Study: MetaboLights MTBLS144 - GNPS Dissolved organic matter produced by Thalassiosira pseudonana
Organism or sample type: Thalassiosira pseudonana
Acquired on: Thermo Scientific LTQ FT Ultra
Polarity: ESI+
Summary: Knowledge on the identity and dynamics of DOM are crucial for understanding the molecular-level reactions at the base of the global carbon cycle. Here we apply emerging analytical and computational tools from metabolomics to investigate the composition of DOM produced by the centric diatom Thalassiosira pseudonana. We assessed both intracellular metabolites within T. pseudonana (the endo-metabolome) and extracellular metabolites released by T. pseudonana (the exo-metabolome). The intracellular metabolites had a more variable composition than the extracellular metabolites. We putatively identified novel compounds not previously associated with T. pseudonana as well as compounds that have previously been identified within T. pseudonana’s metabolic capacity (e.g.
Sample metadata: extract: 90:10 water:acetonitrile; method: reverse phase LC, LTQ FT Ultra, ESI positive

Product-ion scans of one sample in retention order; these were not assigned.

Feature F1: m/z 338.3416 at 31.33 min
small peaks: 123.0160, 163.1125, 177.2045, 219.1783, 254.1791 | mid-size peaks: 135.0663, 257.2490 | big peaks: 256.2095, 303.2353

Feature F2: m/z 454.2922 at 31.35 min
big peaks: 209.2329, 287.1120, 317.0250, 326.9039, 336.2235, 371.1075, 381.4542, 411.1302, 417.2729, 421.0634

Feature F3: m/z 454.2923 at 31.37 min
big peaks: 209.1470, 281.2242, 336.2096, 384.6539, 385.1592, 385.9338, 387.0617, 409.0550, 411.0851, 418.1948

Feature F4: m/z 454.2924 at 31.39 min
mid-size peaks: 315.2678, 317.0609, 327.2690, 329.1282, 368.4217, 412.0439 | big peaks: 336.1847, 339.2404, 384.9596, 411.1962

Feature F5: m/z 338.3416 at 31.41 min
small peaks: 121.0555, 135.0674, 163.0446, 177.0963, 304.1960 | mid-size peaks: 149.1229, 257.2082 | big peaks: 256.2860, 303.2554

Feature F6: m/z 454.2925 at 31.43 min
mid-size peaks: 209.1161, 396.9162, 409.0237 | big peaks: 248.9588, 316.7593, 368.9951, 385.0191, 385.8345, 387.0176, 411.1159

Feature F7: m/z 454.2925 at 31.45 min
big peaks: 226.1623, 281.0648, 317.0799, 319.0552, 327.0476, 336.0371, 368.9243, 385.1117, 409.0836, 413.2762

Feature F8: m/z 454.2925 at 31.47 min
big peaks: 209.0284, 226.2336, 227.2839, 316.9603, 319.0121, 336.1077, 338.9865, 385.2753, 386.6578, 411.0596

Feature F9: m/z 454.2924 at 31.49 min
big peaks: 326.3857, 336.0859, 339.2071, 369.0058, 384.6827, 385.9806, 387.4257, 395.2525, 411.3049, 412.3691

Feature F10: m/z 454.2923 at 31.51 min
mid-size peaks: 209.0383, 311.2128, 319.1822, 336.2652, 337.0299 | big peaks: 369.2343, 384.9009, 386.3012, 386.9403, 411.1183

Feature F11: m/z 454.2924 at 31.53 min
big peaks: 209.1101, 226.2523, 317.1624, 326.9949, 335.0718, 369.1264, 385.1839, 386.0196, 387.1106, 411.1471

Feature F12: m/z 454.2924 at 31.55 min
big peaks: 226.1325, 316.7152, 317.2328, 327.0244, 328.3004, 336.3864, 385.0027, 385.8802, 411.1896, 411.9279
